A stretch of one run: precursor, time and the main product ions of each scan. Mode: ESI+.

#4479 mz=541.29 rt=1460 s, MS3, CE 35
strong (>30%): 523.2975
medium (5-30%): 513.3397 506.3771 505.2368 452.2422 394.2874 357.2525 327.1395
weak (<5%): 345.2733 274.1058

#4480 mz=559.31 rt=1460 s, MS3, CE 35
strong (>30%): 541.2719
medium (5-30%): 531.2662 523.1818
weak (<5%): 524.1986 513.3367 440.0724

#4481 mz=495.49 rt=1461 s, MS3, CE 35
strong (>30%): 486.5278 421.9023
medium (5-30%): 437.9254 430.8924 412.9283 364.3475 263.0153
weak (<5%): 487.4986 390.9904 245.1478

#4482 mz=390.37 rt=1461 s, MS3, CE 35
strong (>30%): 381.5218 325.7537 316.6901
medium (5-30%): 382.4594 372.3943 361.2769 317.3897 307.7603 262.9681 147.8061

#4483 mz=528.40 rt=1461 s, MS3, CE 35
strong (>30%): 500.4330 399.2242 371.3873
medium (5-30%): 511.3625 382.3596 381.4149 286.1354 269.1964
weak (<5%): 452.4996 354.3376

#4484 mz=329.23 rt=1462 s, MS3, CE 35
strong (>30%): 320.3457 297.3188
medium (5-30%): 286.2994 277.1224 259.3104 241.0065

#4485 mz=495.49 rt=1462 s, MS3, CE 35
strong (>30%): 486.5691 431.0211 421.9394 413.0526
medium (5-30%): 487.4045 477.6225 451.8866 390.8900 364.3246 263.0896

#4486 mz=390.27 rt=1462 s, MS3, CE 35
strong (>30%): 381.6259 325.8032 316.7665
medium (5-30%): 372.9312 361.3390 317.7325 307.8192 263.0992 260.2061 244.9438

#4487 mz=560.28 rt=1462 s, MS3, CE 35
strong (>30%): 542.4000
medium (5-30%): 541.2329 532.6679 524.4188 395.1616 356.0529 288.3195
weak (<5%): 505.1762 413.0211

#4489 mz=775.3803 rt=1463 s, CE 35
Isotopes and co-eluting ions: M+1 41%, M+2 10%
strong (>30%): 559.3318 541.3184
medium (5-30%): 757.3960 561.3320 531.2899 523.3004 513.2984 490.1047 345.1973
weak (<5%): 711.5051

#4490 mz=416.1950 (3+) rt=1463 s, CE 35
strong (>30%): 495.4907 390.3577
medium (5-30%): 450.1260 404.6783 330.6724 240.0358

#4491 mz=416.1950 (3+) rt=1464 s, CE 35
strong (>30%): 495.4951 390.2587
medium (5-30%): 450.1621 404.6774 390.9577 330.6995 240.0747
weak (<5%): 496.4716

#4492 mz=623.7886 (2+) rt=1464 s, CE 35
strong (>30%): 615.5480 614.9214
medium (5-30%): 990.6782 989.6716 967.1075 606.3611 559.7149 550.5314 541.6128
weak (<5%): 838.4473

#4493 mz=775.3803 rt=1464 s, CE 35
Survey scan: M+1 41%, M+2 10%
strong (>30%): 561.3160 560.2661 559.3679 543.3751 542.3464 541.3085
medium (5-30%): 758.6490 532.4435 524.3209 443.0265

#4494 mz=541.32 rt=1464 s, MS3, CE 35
strong (>30%): 523.2380
medium (5-30%): 524.3340 513.2465 505.2054 470.2195
weak (<5%): 495.3878 452.2463 428.2831 394.2496 355.2604

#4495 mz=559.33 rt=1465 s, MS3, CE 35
strong (>30%): 541.3889
medium (5-30%): 523.2706 513.3338
weak (<5%): 531.2922

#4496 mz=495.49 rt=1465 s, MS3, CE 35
strong (>30%): 486.6219 421.9485 412.9762
medium (5-30%): 487.4152 477.5078 431.4426 430.8227 391.0463 364.3977 263.2051

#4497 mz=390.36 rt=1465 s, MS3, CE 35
strong (>30%): 381.8289 325.8223 316.6905 307.7954 263.0148
medium (5-30%): 372.7227 317.3610 260.2558 244.9846 148.1614

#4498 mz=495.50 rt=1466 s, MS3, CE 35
strong (>30%): 486.6278 421.9175
medium (5-30%): 477.5948 430.7906 412.9266 390.4457 364.8951 364.2314 263.1602
weak (<5%): 487.3405

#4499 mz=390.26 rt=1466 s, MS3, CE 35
strong (>30%): 381.4615 325.7112 316.8053 307.7550 263.0709
medium (5-30%): 340.6683 326.3203 244.9220 227.2012 148.0046

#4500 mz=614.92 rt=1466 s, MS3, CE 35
strong (>30%): 606.4471 541.5124
medium (5-30%): 607.1364 605.8091 532.5949 517.6882 496.0500 486.4103 391.1832 364.4385

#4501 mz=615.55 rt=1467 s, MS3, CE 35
strong (>30%): 606.5546 605.9182 541.6043 495.6469
medium (5-30%): 550.7488 533.0551 532.4480 524.7601 486.2413 403.8697

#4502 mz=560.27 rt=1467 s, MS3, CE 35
strong (>30%): 542.3425
medium (5-30%): 524.3456 231.1059

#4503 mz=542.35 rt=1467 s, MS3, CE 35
strong (>30%): 524.3911
medium (5-30%): 514.1949 506.3736 496.2796 471.2932 413.3883 411.2970 358.3098 346.2104 252.1989

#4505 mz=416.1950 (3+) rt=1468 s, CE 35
strong (>30%): 495.4887 390.2983
medium (5-30%): 450.1531 404.6233 330.7326 240.0753
weak (<5%): 446.8072

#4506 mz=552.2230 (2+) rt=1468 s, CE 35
strong (>30%): 957.4294 700.2950 503.4359 494.7199
medium (5-30%): 958.5195 830.6231 829.2985 543.6430 534.8796 404.3309

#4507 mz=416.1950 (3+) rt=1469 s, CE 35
strong (>30%): 495.5197 390.3785
medium (5-30%): 496.3576 450.1706 404.6035 330.8358 240.0957
weak (<5%): 451.1673 447.0052

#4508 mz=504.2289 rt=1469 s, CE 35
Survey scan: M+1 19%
strong (>30%): 486.2086 353.1433 262.2422
medium (5-30%): 491.8187 469.1939 468.1933 371.1946 245.1131 244.2050
weak (<5%): 431.8460

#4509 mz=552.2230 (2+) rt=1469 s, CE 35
strong (>30%): 958.4509 957.4453 543.5645 503.4943 494.8958
medium (5-30%): 830.5369 829.3677 700.2809 535.0569 404.3210

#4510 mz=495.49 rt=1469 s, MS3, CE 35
strong (>30%): 487.0645 421.8538
medium (5-30%): 486.3286 477.4505 468.3548 430.8884 412.8039 390.8137 364.4389 263.1834

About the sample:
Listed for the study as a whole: food metagenome, blank sample
Acquired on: LTQ-FT (Thermo Fisher Scientific)
This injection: organism: food metagenome; food: Yogurt
Data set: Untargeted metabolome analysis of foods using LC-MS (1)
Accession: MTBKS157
